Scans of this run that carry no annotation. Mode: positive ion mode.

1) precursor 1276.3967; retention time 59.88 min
969.9730 999
1189.2487 696
1192.6959 491
752.5613 419
1066.7769 406
970.6970 362
1259.4731 355
1040.3477 332
959.0449 320
1088.8123 300

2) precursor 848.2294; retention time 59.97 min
237.0290 999
788.6731 176
311.0991 165
355.0480 131
371.1143 131
445.1218 126
207.0405 105
789.6882 93
429.1120 92
707.7312 92

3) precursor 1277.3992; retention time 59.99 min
1261.0308 999
1258.8280 768
946.0011 607
971.8678 458
1262.1605 444
1130.9982 405
1219.3439 390
822.7148 360
1092.1700 358
972.9865 320

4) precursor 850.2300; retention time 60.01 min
237.0779 999
238.0784 233
239.0745 228
184.0721 120

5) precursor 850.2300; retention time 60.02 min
237.0049 999
237.9883 324
238.9821 308
790.6353 228
708.6797 182
709.6605 181
791.5767 166
355.0431 98
311.0880 93
207.0909 90

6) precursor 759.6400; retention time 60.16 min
184.0611 999
618.6649 418
741.7012 165
661.6405 84
700.5702 42

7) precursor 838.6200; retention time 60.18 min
653.6679 999
778.6833 876
779.6785 338
184.0531 335
654.6549 130
791.6587 83
777.7026 74
756.6715 64
652.6900 55
655.6069 48

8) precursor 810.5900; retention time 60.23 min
751.6354 999
627.6407 195
751.0319 151
752.3790 58
184.0279 55

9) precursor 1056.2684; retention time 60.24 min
355.1394 999
371.1245 769
445.1713 702
446.2025 597
429.1595 564
340.9980 516
356.0619 456
266.9731 444
372.1163 396
1039.0151 391

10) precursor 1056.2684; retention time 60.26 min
355.0289 999
445.1043 897
371.0906 696
429.1253 679
340.9838 474
280.9659 380
266.9930 340
1038.0083 170
325.0029 145
1038.9977 140

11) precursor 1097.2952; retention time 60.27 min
1080.1072 999
1081.0697 450
1038.2407 449
1013.6117 229
1040.0138 193
883.8730 170
810.7153 152
796.7992 140
895.7756 132
808.4614 129

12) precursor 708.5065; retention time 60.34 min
495.2638 999
551.3258 422
439.2016 219
184.0724 116
607.3889 73

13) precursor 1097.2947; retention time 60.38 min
1079.0367 999
1079.9553 908
771.6174 245
835.6835 225
1039.3805 214
1012.2513 195
1037.8448 189
741.5117 188
1060.9594 180
732.6522 179

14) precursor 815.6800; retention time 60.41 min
183.9784 999
184.9833 179
797.7477 115
630.5948 55
796.7716 52

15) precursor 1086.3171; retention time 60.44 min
1038.3759 999
355.0805 512
1037.6194 382
356.1010 286
504.2156 242
429.0904 241
503.1674 235
1052.3302 233
430.1022 189
281.0407 172

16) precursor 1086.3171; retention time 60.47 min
1037.1913 999
355.0534 496
429.1945 375
1051.4087 272
503.1426 267
281.0113 193
341.0841 145
445.1901 101
1068.0941 93
577.1488 78

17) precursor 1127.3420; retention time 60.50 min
835.7513 999
1046.0145 964
1108.8727 842
1110.3428 828
1069.1444 794
1070.8025 727
1068.0863 683
840.9303 611
1074.9069 599
1084.5361 561

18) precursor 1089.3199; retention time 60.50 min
1040.2637 999
1054.3707 337
355.1102 251
357.1422 169
431.1957 155
429.1484 154
504.2299 137
503.1014 133
356.2108 133
432.1857 114

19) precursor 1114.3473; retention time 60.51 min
1068.7300 999
355.0722 490
429.0940 300
503.2172 211
1051.3593 162
1037.4495 158
281.0040 135
341.1189 131
1069.7357 122
445.2136 74

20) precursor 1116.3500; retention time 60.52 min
355.0812 999
429.1496 414
356.0911 404
430.1638 347
505.1853 342
357.1445 313
1053.3933 287
504.1476 274
1039.5129 269
281.0358 258

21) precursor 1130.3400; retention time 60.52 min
968.8021 999
1066.1068 752
1113.3051 616
1049.1287 611
1112.1160 537
1053.8329 498
782.8624 470
785.6907 452
1071.5294 440
1027.9266 438

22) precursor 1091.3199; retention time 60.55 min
264.2675 999
348.6922 451
190.9895 425
899.0615 422
374.7458 414
627.4920 400
208.9027 379
453.5320 356
138.1636 321
110.9803 320

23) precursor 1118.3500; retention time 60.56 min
356.1580 999
503.0413 825
355.1219 764
614.7798 698
357.1350 694
632.7527 690
283.0416 681
281.1316 652
1055.5223 597
505.2910 591

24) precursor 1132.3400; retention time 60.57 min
1114.3152 999
1071.9377 893
860.8442 805
1074.7637 780
970.6511 729
905.1025 667
1087.5198 616
625.7197 605
1046.4661 579
999.2422 546

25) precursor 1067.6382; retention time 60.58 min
899.4525 999
955.5145 936
843.3903 866
787.3267 190
1011.5764 151

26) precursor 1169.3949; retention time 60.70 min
1070.7383 999
1071.7375 197
1069.8168 154
1152.2101 127
1096.9734 103
1153.0896 70
835.7313 60
1110.9542 59
1014.8262 56
1126.1301 52

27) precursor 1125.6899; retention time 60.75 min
1067.7361 999
1107.0533 814
1107.9645 723
1090.0812 354
809.9047 251
1065.1746 231
785.7441 223
1065.9674 215
835.7941 209
905.9451 194

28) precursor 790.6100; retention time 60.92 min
184.0045 999
605.6224 653
184.9987 274
186.0402 101
649.5865 92
772.7583 83
747.5969 73
771.8250 40

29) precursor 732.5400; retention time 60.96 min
184.0291 999
591.6505 863
393.3275 116
714.6803 94
365.2661 82
364.2824 81
394.2958 69
392.3268 60
366.2808 42

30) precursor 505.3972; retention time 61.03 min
487.3776 999
460.3489 459
447.2380 236
459.4150 188
488.4491 148
445.2709 106
496.8262 90
281.1389 75
461.4849 68
489.3106 61

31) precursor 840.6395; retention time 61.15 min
655.6259 999
183.9853 355
780.6608 160
781.6376 54

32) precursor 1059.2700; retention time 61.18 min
577.6245 999
355.0179 970
371.0499 852
356.0917 715
446.1659 695
372.1515 604
373.1251 599
445.1989 565
357.0197 559
447.1479 551

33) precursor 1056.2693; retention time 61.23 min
355.0807 999
371.1032 953
445.1465 759
429.1570 635
341.0156 424
281.0051 317
267.0277 255
503.2168 166
324.9450 161
519.0706 137

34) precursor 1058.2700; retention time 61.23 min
371.0644 999
355.0278 734
445.1248 634
447.1917 585
429.1208 555
281.1200 546
356.1555 535
341.1257 494
446.1050 485
372.0809 446

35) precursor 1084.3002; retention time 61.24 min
371.1086 999
446.2492 920
445.2024 851
281.2090 790
355.2147 728
372.1713 679
1067.4121 621
356.0809 429
429.1161 415
265.1232 410

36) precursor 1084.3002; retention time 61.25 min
371.1356 999
355.1198 995
429.1870 623
341.0716 610
1065.9996 471
445.1561 426
1067.1702 345
267.0462 320
281.1036 239
1024.1364 211

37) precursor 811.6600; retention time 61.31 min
751.6982 999
752.6169 494
184.0115 125
750.8931 95
627.6415 54
631.7078 41

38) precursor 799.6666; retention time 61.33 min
184.0401 999
781.8351 238
658.6692 102
739.6934 94
740.6256 78
756.5736 41

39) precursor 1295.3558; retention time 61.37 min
1261.4485 999
1260.7820 397
1094.1882 196
355.1055 176
357.3200 169
429.0829 165
505.3021 143
1259.4316 124
1236.8690 116
431.0323 110

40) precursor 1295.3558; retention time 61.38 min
1260.2845 999
429.2587 168
281.1210 154
414.9387 138
355.0769 105
1258.9253 93
1207.9005 89
1242.4186 87
1266.0089 83
520.2453 81

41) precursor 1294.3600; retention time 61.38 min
1259.4891 999
1258.8213 327
429.1644 239
355.1410 229
1276.4011 227
503.2522 193
281.1544 188
519.2341 142
1041.6531 125
1294.3647 114

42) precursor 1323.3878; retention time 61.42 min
1261.3992 999
429.1233 949
355.1793 553
505.1832 425
356.1101 381
431.3717 325
325.8794 294
504.0427 245
341.2424 221
440.9733 218

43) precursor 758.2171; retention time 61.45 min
299.0608 999
281.0503 685
359.0275 682
149.0444 649
415.0354 519
341.0168 443
221.0836 402
355.0689 392
225.0421 310
239.0942 203

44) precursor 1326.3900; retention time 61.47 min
429.1525 999
431.0850 617
430.0826 525
357.0614 421
1263.3942 402
340.9696 393
1262.5670 360
503.2157 294
343.0176 205
432.1819 196

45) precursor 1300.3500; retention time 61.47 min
1265.3291 999

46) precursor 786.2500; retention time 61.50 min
184.0317 999
726.6466 606
644.6921 224
727.6516 128
767.7189 124
602.5497 118
768.6743 73
503.1839 68
645.6008 65

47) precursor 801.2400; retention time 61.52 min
659.7224 999
184.0924 811
660.6577 655
782.7980 182
185.0117 123
783.8225 116
638.7507 109
758.6162 101
639.7491 78
757.7292 69

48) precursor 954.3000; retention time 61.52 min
237.0778 999
238.0784 231
239.0741 208
223.0612 64
324.0437 48
559.9266 47
159.1125 46
640.2043 46
131.1501 45
780.4471 43

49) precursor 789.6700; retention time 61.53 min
184.0391 999
185.0154 246
771.8865 112
186.0702 53
604.7052 41

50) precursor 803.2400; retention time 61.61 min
183.9804 999
759.6719 603
760.6793 253
661.6394 207
679.7579 151
784.8191 68
617.4119 67
744.6993 67
678.7379 59
662.7776 51

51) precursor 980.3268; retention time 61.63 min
835.7369 999
964.0105 150
601.7477 115
430.1621 105
836.5179 102
904.4226 100
776.7285 83
962.9581 75
923.7792 75
897.9783 65

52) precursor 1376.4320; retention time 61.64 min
1012.0314 999
688.4804 879
1172.8748 787
1317.1455 775
1193.9492 739
1050.1403 727
700.1448 671
1276.0072 504
930.2429 330
1173.9293 312

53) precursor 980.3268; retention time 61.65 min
600.6201 999
961.9139 620
963.0574 440
281.1044 395
903.4967 354
429.2265 295
836.7141 291
355.0654 253
341.0490 223
835.9177 216

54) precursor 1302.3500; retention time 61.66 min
1302.3829 999
1301.4911 738

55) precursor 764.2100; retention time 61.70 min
184.0721 999
185.0758 141
301.0573 55
149.0439 48
283.0464 42

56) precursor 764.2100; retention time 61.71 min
184.0520 999
283.0653 460
507.1445 419
433.1317 284
509.1501 256
284.0565 238
185.0161 234
285.0258 225
508.1552 223
506.1920 199

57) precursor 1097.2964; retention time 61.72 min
1080.0060 999
1062.5355 820
809.7794 722
835.8058 645
1080.8223 569
1081.8613 342
836.7001 336
935.8243 333
1024.1533 287
910.0999 268

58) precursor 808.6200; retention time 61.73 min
420.3057 999
392.2862 388
389.3019 353
417.3283 195
790.6971 193
749.5714 164
667.6670 114
748.6453 87

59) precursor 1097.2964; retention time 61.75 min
1079.1445 999
1080.0574 869
835.7780 505
935.8474 228
1039.7576 217
1035.2629 193
1023.9744 188
1037.0488 188
1054.2201 180
728.7365 159

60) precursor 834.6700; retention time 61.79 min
776.7039 999
774.6509 169
775.6793 155
649.5916 83
747.5837 61
446.4237 60
652.8134 52

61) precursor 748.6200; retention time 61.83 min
184.0179 999
364.2534 348
607.6252 280
385.2547 141
730.7159 101
703.6056 88
624.7379 58

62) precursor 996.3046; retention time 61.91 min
834.8866 999
355.1377 961
445.2212 881
978.8363 704
978.0005 522
429.1338 478
371.1761 468
341.0452 404
936.1971 377
938.1554 301

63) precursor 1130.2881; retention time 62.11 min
371.0333 999
355.0849 984
445.1262 878
429.0121 556
340.9834 430
1111.9755 277
266.9032 272
281.0637 222
503.1922 155
325.0434 149

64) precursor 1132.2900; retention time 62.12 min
355.0400 999
371.1551 869
445.1747 725
429.1566 586
357.0243 449
281.1001 419
431.0800 403
341.0478 397
342.0405 389
1114.1650 389

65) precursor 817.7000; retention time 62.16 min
183.9975 999
184.9970 232
799.7788 176
185.9601 101
798.8096 100

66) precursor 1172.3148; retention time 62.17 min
1155.0654 999
837.0977 924
1156.1090 871
1110.4860 680
873.6493 532
1157.0106 430
941.1125 413
1037.6425 371
789.8864 357
1058.0402 313

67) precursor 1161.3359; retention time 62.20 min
1113.3134 999
355.0953 349
429.0709 339
1127.4257 270
356.0945 168
430.1415 154
431.0550 152
357.0676 140
1111.3998 116
1097.3524 108

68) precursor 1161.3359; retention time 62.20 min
1112.3683 999
1126.4857 507
429.0682 502
355.1292 427
430.1656 271
1111.6312 266
356.1558 198
503.0940 186
341.0725 170
504.2357 155

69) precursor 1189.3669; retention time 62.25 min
1113.2980 999
429.1550 689
355.0934 655
431.1054 417
341.0378 397
357.1199 378
356.1075 362
1127.3269 344
430.1411 333
267.0476 256

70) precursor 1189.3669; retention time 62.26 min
355.1817 999
429.1392 879
1126.3136 680
503.1231 613
1112.5187 443
341.0608 437
430.1923 362
281.1344 348
282.0659 264
342.1727 246

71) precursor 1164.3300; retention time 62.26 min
1115.3971 999
1129.4709 334
1114.7588 287
357.1523 219
355.0248 210
431.1417 205
430.1508 198
429.1809 184
356.1066 151
433.1579 113

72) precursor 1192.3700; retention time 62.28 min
1115.4646 999
429.1514 979
431.1266 863
1129.3635 851
355.0675 676
430.1693 544
357.0766 473
283.0291 410
1114.7678 384
504.1111 364

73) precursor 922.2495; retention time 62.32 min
237.0316 999
311.0851 194
371.0793 151
429.1748 126
836.7931 118
355.0958 111
607.2908 92
533.3035 79
445.2172 73
385.1819 64

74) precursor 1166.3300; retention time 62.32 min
467.8329 999
1154.4358 914
407.6911 855
539.3495 838
1095.3489 834
785.7191 798
584.7933 784
133.9331 782
637.4484 768
103.0875 753

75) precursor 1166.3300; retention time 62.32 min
1117.2169 999
1131.3788 582
431.0718 203
433.2061 189
357.1072 120
432.1841 107
505.0373 95
356.0739 94
1115.7987 88
355.1265 87

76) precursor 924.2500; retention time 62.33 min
236.9883 999
238.0281 334
239.0959 326
905.9402 270
906.8279 220
311.0742 192
864.6385 139
371.0949 125
447.1079 121
207.0834 102

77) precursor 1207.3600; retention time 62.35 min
1188.9459 999
1119.7399 640
1164.8004 600
1146.8870 589
1091.7275 571
835.9525 543
1149.0228 534
1170.0570 529
970.9595 522
499.0506 519

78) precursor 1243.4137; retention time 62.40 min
1184.2596 999
1157.0214 440
1209.0995 427
1170.3167 411
973.1799 403
1214.5312 387
810.7607 337
838.5811 327
835.5969 322
1186.1786 311

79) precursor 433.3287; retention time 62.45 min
275.0875 999
289.0526 940
141.0568 677
127.0725 540
320.8734 418
322.9483 361
293.1312 312
307.1091 258
415.3778 192
148.9697 177

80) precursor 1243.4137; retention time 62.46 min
1225.0559 999
1183.5747 426
1162.1910 396
1024.9718 349
1098.8993 283
1226.3617 281
928.3287 245
1138.3085 236
660.7576 228
1112.8550 209

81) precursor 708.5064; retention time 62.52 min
551.3257 999
607.3882 703
495.2635 627
184.0723 188
663.4499 159
185.0758 46

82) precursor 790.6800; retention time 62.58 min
184.0446 999
605.6316 238
185.0438 153
772.7937 101
649.6173 82
747.5996 62
186.0194 45

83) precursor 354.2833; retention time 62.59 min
103.0742 999
175.0549 759
337.2776 333

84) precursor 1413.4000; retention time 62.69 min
1153.2153 999
564.4326 859
1396.5466 616
756.2186 564
924.8768 453
1395.2289 394
330.6601 254
840.8333 193
1353.0989 107

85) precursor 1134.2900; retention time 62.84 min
357.0424 999
355.0647 919
447.0988 914
373.0422 819
371.0419 813
446.1200 760
445.1428 663
356.0073 656
429.0578 651
372.0601 608

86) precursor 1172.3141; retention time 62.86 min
1154.2839 999
1126.9419 777
1155.1053 734
835.8064 347
1112.9006 333
1128.1464 262
1126.1218 209
832.9713 172
836.7805 171
1005.3064 148

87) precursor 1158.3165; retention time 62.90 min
445.0770 999
371.1756 861
446.2346 619
355.0564 472
341.0237 234
838.0853 227
997.8361 218
430.0809 216
875.8777 206
372.1065 197

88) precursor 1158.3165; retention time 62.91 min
371.1546 999
355.1346 870
445.1410 767
341.0405 478
429.1929 467
996.9474 460
1140.2365 408
1122.5320 326
838.8796 258
266.9628 254

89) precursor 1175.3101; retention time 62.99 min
1158.0417 999
1089.7625 976
1033.9974 935
1157.0601 921
728.5193 728
706.7212 725
1114.9221 705
1140.1923 681
1111.9957 679
1155.0746 575

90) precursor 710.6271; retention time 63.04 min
665.5062 999
664.5941 143
692.6904 105
693.6526 93
438.3736 79
439.4286 66
647.6047 62
549.6080 59
609.5033 46
577.6715 40

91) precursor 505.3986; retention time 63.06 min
487.4827 999
283.1098 407
460.3094 315
281.0334 224
488.4371 213
417.0877 185
445.4664 179
469.5294 154
447.4359 141
282.0810 141

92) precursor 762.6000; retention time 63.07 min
183.9981 999
663.4806 140
621.6506 122
577.5717 106
185.0358 43

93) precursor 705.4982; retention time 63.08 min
579.3576 999
453.2174 749
705.4977 678
327.0771 309
184.0725 51

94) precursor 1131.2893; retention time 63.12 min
371.1307 999
341.0742 868
355.0468 827
429.1283 732
445.1022 717
356.0670 451
430.0630 369
267.0194 364
372.1874 354
446.1469 353

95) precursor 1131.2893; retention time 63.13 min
371.1175 999
355.1392 982
429.0653 793
445.1147 724
372.1847 540
446.1185 486
430.0563 452
341.0866 446
356.1287 387
280.9636 276

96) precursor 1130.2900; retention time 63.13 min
371.1395 999
429.1449 828
355.1207 819
445.0995 774
341.0106 594
266.9255 301
280.9780 268
503.0739 215
519.1023 193
325.0149 149

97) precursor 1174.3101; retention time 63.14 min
1088.8950 999
1137.9816 741
1008.8805 722
653.8666 714
779.7874 560
837.9937 519
1057.9764 502
1090.6182 373
1042.0673 360
734.8176 354

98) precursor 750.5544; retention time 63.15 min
705.4969 999
579.3569 622
184.0723 369
453.2170 235
626.5811 189
185.0759 88
327.0761 51

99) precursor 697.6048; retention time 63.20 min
573.5314 999
599.5577 626
311.2391 477
312.2695 449
679.6957 413
680.6939 136
413.3332 124
577.4954 114
551.6752 84
634.5430 79

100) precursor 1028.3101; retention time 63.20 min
237.0779 999
238.0783 211
239.0745 162
223.0625 59
163.0598 51
311.0983 51

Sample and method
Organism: Mus musculus
MS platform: LTQ Orbitrap Velos
Treatment: mock infection (PBS)
Method: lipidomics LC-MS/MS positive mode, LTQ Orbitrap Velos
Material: lung
Time: 1 days
Title: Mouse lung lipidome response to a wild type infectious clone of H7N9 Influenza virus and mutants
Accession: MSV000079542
